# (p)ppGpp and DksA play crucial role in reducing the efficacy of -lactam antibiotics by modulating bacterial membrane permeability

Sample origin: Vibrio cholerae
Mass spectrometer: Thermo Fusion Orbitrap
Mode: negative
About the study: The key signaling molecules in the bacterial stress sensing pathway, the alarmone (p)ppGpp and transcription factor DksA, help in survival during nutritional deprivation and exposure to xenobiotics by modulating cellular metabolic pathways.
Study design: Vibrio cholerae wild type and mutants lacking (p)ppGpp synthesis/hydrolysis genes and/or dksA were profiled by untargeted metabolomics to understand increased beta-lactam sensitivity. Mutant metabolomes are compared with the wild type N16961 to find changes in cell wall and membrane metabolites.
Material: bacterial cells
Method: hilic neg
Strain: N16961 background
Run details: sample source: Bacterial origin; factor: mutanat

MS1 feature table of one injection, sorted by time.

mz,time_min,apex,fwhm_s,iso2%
625.3268,2.15,7.5e3,16,-
676.9997,2.18,3.5e4,34,-
496.9937,2.18,3.3e4,32,-
874.0074,2.18,3.0e4,23,-
730.6685,2.18,3.0e4,30,-
942.5152,2.18,2.9e4,41,-
782.3404,2.18,2.8e4,39,-
678.9968,2.18,2.6e4,37,-
841.3353,2.18,2.6e4,27,-
892.0088,2.18,2.5e4,28,-
657.3349,2.18,2.3e4,41,-
479.9916,2.18,2.3e4,39,-
930.7626,2.18,2.1e4,46,54
764.0074,2.18,1.9e4,28,-
606.3287,2.18,1.9e4,37,-
679.6623,2.18,1.8e4,46,-
781.6752,2.18,1.8e4,37,-
639.6670,2.18,1.6e4,44,-
623.9963,2.18,1.6e4,43,-
748.3357,2.18,1.5e4,43,-
786.0017,2.18,1.4e4,36,-
410.6520,2.18,1.4e4,30,-
943.3473,2.18,1.3e4,28,-
413.9804,2.18,1.3e4,41,-
483.3199,2.18,1.2e4,27,-
728.0057,2.18,1.2e4,43,-
769.3324,2.18,1.2e4,32,-
946.2591,2.18,1.2e4,41,-
876.0044,2.18,1.2e4,44,-
733.3310,2.18,1.2e4,36,-
903.2620,2.18,9.3e3,12,-
833.3479,2.18,8.6e3,16,-
541.4961,2.18,8.6e3,25,-
339.2001,2.21,5.3e4,9,-
945.0117,2.21,4.3e4,50,-
659.3320,2.21,3.7e4,32,-
517.3241,2.21,3.7e4,30,-
127.0165,2.21,3.0e4,7,-
642.3299,2.21,2.6e4,37,-
692.0044,2.21,2.5e4,44,-
802.0056,2.21,2.5e4,36,-
840.5029,2.21,2.1e4,39,-
977.3521,2.21,1.9e4,30,-
768.6669,2.21,1.8e4,39,-
876.7604,2.21,1.6e4,36,-
365.2466,2.21,1.5e4,25,-
586.6639,2.21,1.5e4,37,-
821.0044,2.21,1.4e4,39,-
781.0093,2.21,1.4e4,30,-
878.7567,2.21,1.4e4,46,-
622.6654,2.21,1.4e4,34,-
818.3419,2.21,1.2e4,32,-
749.6677,2.21,1.2e4,39,-
644.3266,2.21,1.1e4,21,-
680.3286,2.21,9.8e3,14,-
519.3209,2.21,9.6e3,27,-
699.3269,2.21,9.6e3,27,-
918.0106,2.21,9.6e3,21,-
392.3184,2.21,9.4e3,21,-
407.9893,2.24,5.9e4,43,-
248.9795,2.24,5.8e4,44,-
355.9845,2.24,5.6e4,37,-
980.0146,2.24,4.8e4,43,-
331.4800,2.24,4.7e4,41,-
835.0112,2.24,3.9e4,46,-
677.6654,2.24,3.9e4,36,-
658.6663,2.24,3.9e4,41,-
250.9766,2.24,3.8e4,46,-
783.0063,2.24,3.7e4,43,-
978.0172,2.24,3.4e4,36,-
461.9910,2.24,3.4e4,44,-
408.9878,2.24,3.3e4,34,-
481.3230,2.24,3.2e4,41,-
436.4878,2.24,3.1e4,39,-
357.9816,2.24,3.1e4,37,-
872.6763,2.24,3.1e4,36,-
481.9887,2.24,3.1e4,34,-
489.4912,2.24,3.1e4,39,-
765.3385,2.24,3.0e4,39,-
437.4865,2.24,2.9e4,34,-
500.9878,2.24,2.9e4,44,-
661.3292,2.24,2.7e4,34,-
410.9847,2.24,2.7e4,39,-
551.3283,2.24,2.7e4,46,-
872.0106,2.24,2.5e4,46,-
890.5108,2.24,2.4e4,39,-
488.4928,2.24,2.4e4,36,-
305.9769,2.24,2.3e4,43,-
925.0139,2.24,2.1e4,34,-
732.6655,2.24,2.1e4,36,-
384.4832,2.24,2.1e4,34,-
275.4812,2.24,2.1e4,48,-
764.6727,2.24,2.1e4,36,-
927.0108,2.24,2.0e4,41,-
381.4876,2.24,2.0e4,44,-
276.4798,2.24,2.0e4,43,-
438.4850,2.24,2.0e4,34,-
944.2624,2.24,1.9e4,34,-
837.2580,2.24,1.9e4,44,-
426.9883,2.24,1.9e4,41,-
589.3267,2.24,1.8e4,43,-
928.3423,2.24,1.8e4,39,-
501.6535,2.24,1.8e4,44,-
496.3280,2.24,1.7e4,44,-
426.3227,2.24,1.7e4,46,-
819.0075,2.24,1.7e4,43,-
787.0005,2.24,1.7e4,36,-
747.6704,2.24,1.6e4,39,-
277.4783,2.24,1.6e4,44,-
843.7382,2.24,1.6e4,37,-
842.7397,2.24,1.5e4,32,-
606.9943,2.24,1.5e4,46,-
252.9736,2.24,1.5e4,41,-
597.4950,2.24,1.4e4,44,-
352.9890,2.24,1.4e4,46,-
879.7555,2.24,1.3e4,18,-
976.6857,2.24,1.2e4,37,-
544.4916,2.24,1.2e4,14,-
543.4928,2.24,1.2e4,44,-
458.9955,2.24,1.2e4,41,-
326.4874,2.24,1.2e4,21,-
747.0046,2.24,1.1e4,23,-
908.0121,2.24,1.0e4,12,-
889.0122,2.24,9.9e3,16,-
569.9946,2.24,9.6e3,30,-
870.0143,2.24,9.4e3,23,-
406.9907,2.24,9.4e3,23,-
750.3338,2.24,8.8e3,32,-
354.9860,2.27,5.6e4,44,-
497.6595,2.27,5.2e4,44,-
515.9928,2.27,5.0e4,37,84
411.9834,2.27,4.3e4,46,-
785.0034,2.27,4.3e4,39,-
783.6719,2.27,4.2e4,43,-
327.4859,2.27,4.2e4,39,-
490.4897,2.27,3.8e4,32,-
943.0148,2.27,3.6e4,43,-
731.3344,2.27,3.6e4,25,-
784.3377,2.27,3.5e4,44,-
834.0128,2.27,3.3e4,41,-
675.6683,2.27,3.3e4,36,-
942.0163,2.27,3.3e4,30,-
551.9941,2.27,3.2e4,36,-
302.9812,2.27,3.2e4,43,-
552.6598,2.27,3.2e4,43,-
801.3397,2.27,3.1e4,30,-
873.3419,2.27,3.0e4,43,-
516.6586,2.27,2.9e4,32,-
641.6643,2.27,2.8e4,30,-
427.6541,2.27,2.8e4,23,-
731.9999,2.27,2.7e4,43,-
199.9702,2.27,2.6e4,44,-
445.3218,2.27,2.6e4,48,-
675.0024,2.27,2.5e4,30,-
803.3366,2.27,2.5e4,34,-
491.4882,2.27,2.4e4,41,-
464.3209,2.27,2.3e4,30,-
642.9951,2.27,2.3e4,41,-
445.9876,2.27,2.3e4,44,-
151.0611,2.27,2.2e4,18,-
729.3373,2.27,2.2e4,28,-
434.4909,2.27,2.2e4,30,-
698.6613,2.27,2.1e4,39,-
983.3427,2.27,2.0e4,43,-
728.6715,2.27,1.9e4,27,-
932.2605,2.27,1.8e4,41,-
492.4868,2.27,1.8e4,36,-
554.6565,2.27,1.8e4,36,-
300.9842,2.27,1.7e4,41,-
605.6628,2.27,1.7e4,39,-
513.9958,2.27,1.6e4,34,-
731.0014,2.27,1.6e4,44,-
661.9948,2.27,1.6e4,30,-
656.6691,2.27,1.6e4,50,-
820.3394,2.27,1.6e4,39,-
800.0085,2.27,1.6e4,39,-
274.4827,2.27,1.5e4,43,-
929.0081,2.27,1.5e4,46,-
568.9961,2.27,1.5e4,37,-
408.6550,2.27,1.5e4,32,-
643.6611,2.27,1.5e4,30,-
621.9994,2.27,1.4e4,32,-
549.9968,2.27,1.4e4,32,-
405.9922,2.27,1.4e4,37,-
691.3390,2.27,1.3e4,44,-
624.6620,2.27,1.3e4,41,-
385.4817,2.27,1.3e4,39,-
607.6602,2.27,1.3e4,34,-
304.9783,2.27,1.2e4,43,-
674.3370,2.27,1.2e4,39,-
459.9941,2.27,1.1e4,16,-
439.4836,2.27,1.1e4,34,-
639.0013,2.27,1.1e4,23,-
542.4943,2.27,1.1e4,50,-
984.6747,2.27,9.8e3,25,-
340.9461,2.27,9.7e3,14,-
703.6409,2.27,8.5e3,48,-
505.9672,2.27,7.0e3,27,-
944.5123,2.30,4.8e4,41,-
946.5096,2.30,3.1e4,36,-
